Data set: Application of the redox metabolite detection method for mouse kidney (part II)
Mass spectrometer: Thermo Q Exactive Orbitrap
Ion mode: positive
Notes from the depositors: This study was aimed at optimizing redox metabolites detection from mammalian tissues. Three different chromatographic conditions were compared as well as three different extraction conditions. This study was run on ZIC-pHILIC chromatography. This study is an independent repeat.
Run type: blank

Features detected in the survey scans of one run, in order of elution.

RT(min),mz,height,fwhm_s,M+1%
8.30,361.366,1.4e5,10,-
8.30,491.434,1.4e5,55,-
8.30,178.123,1.3e5,66,-
8.30,183.211,1.3e5,22,-
8.30,189.123,1.3e5,10,-
8.30,186.160,1.2e5,31,-
8.30,300.290,1.2e5,19,-
8.30,128.071,1.2e5,19,-
8.30,142.123,1.2e5,502,-
8.30,175.108,1.2e5,24,-
8.30,237.196,1.1e5,42,-
8.30,330.155,1.1e5,19,-
8.30,169.134,1.1e5,10,-
8.30,435.301,1.1e5,87,-
8.30,223.144,1.1e5,30,-
8.30,162.076,1.1e5,25,-
8.30,327.253,1.1e5,64,-
8.30,142.086,1.0e5,52,-
8.30,159.100,1.0e5,58,-
8.30,109.101,1.0e5,79,-
8.30,169.086,9.6e4,125,-
8.30,146.081,9.6e4,15,-
8.30,178.986,9.3e4,106,-
8.30,245.175,9.2e4,147,-
8.30,614.484,9.2e4,16,-
8.30,276.144,9.2e4,55,-
8.30,577.415,9.1e4,9,-
8.30,174.112,8.9e4,84,-
8.30,200.201,8.8e4,16,-
8.30,328.139,8.6e4,19,-
8.30,289.274,8.5e4,151,-
8.30,193.159,8.3e4,108,-
8.30,206.067,8.1e4,112,-
8.30,288.180,8.0e4,109,-
8.32,518.433,7.2e4,120,-
8.32,147.088,6.3e4,7,-
8.32,236.149,5.3e4,37,-
8.35,234.918,1.5e5,100,-
8.35,437.346,1.2e5,160,-
8.35,127.075,9.3e4,23,-
8.35,213.185,8.0e4,249,-
8.35,274.910,5.4e4,55,-
8.35,262.165,5.3e4,18,-
8.37,145.122,9.5e4,147,-
8.37,217.107,7.9e4,232,-
8.37,252.217,7.8e4,117,-
8.37,218.896,5.5e4,11,-
8.42,97.991,3.8e5,143,-
8.42,186.944,1.6e5,87,-
8.42,187.133,7.1e4,119,-
8.42,165.091,6.2e4,108,-
8.42,537.356,5.5e4,8,-
8.42,204.160,5.4e4,11,-
8.42,219.047,5.2e4,31,-
8.42,372.320,5.0e4,31,-
8.42,686.202,4.7e4,36,-
8.45,148.060,9.5e4,34,-
8.45,242.175,7.6e4,165,-
8.45,460.270,5.7e4,28,-
8.45,195.138,5.4e4,18,-
8.45,316.285,5.3e4,12,-
8.45,364.342,5.2e4,6,-
8.45,74.099,5.0e4,15,-
8.45,251.047,4.8e4,26,-
8.47,144.927,2.0e5,120,-
8.47,479.442,6.7e4,21,-
8.47,159.065,5.6e4,103,-
8.50,510.446,2.0e5,132,-
8.50,523.441,1.8e5,97,-
8.50,521.382,1.4e5,128,-
8.50,90.055,8.2e4,20,-
8.50,226.936,6.8e4,81,-
8.50,208.934,6.2e4,43,-
8.50,431.384,6.1e4,28,-
8.50,374.904,5.3e4,11,-
8.50,203.053,4.9e4,20,-
8.52,436.342,3.8e5,171,-
8.52,408.273,1.5e5,172,-
8.52,136.950,1.3e5,85,-
8.52,493.351,1.3e5,136,-
8.52,449.338,1.2e5,120,-
8.52,420.265,1.1e5,96,-
8.52,465.377,1.0e5,170,-
8.52,324.217,8.3e4,157,-
8.52,233.211,5.5e4,39,-
8.52,708.488,5.3e4,15,-
8.52,385.061,5.1e4,36,-
8.55,538.477,9.6e4,66,-
8.55,330.300,9.3e4,157,-
8.55,413.266,8.5e4,127,-
8.55,509.325,5.4e4,21,-
8.55,123.080,4.9e4,14,-
8.57,202.922,2.8e5,88,-
8.57,469.379,1.1e5,108,-
8.57,141.051,9.1e4,111,-
8.57,255.232,5.3e4,13,-
8.57,117.066,5.0e4,40,-
8.60,122.006,1.0e5,91,-
8.60,280.175,6.1e4,130,-
8.60,131.086,6.0e4,87,-
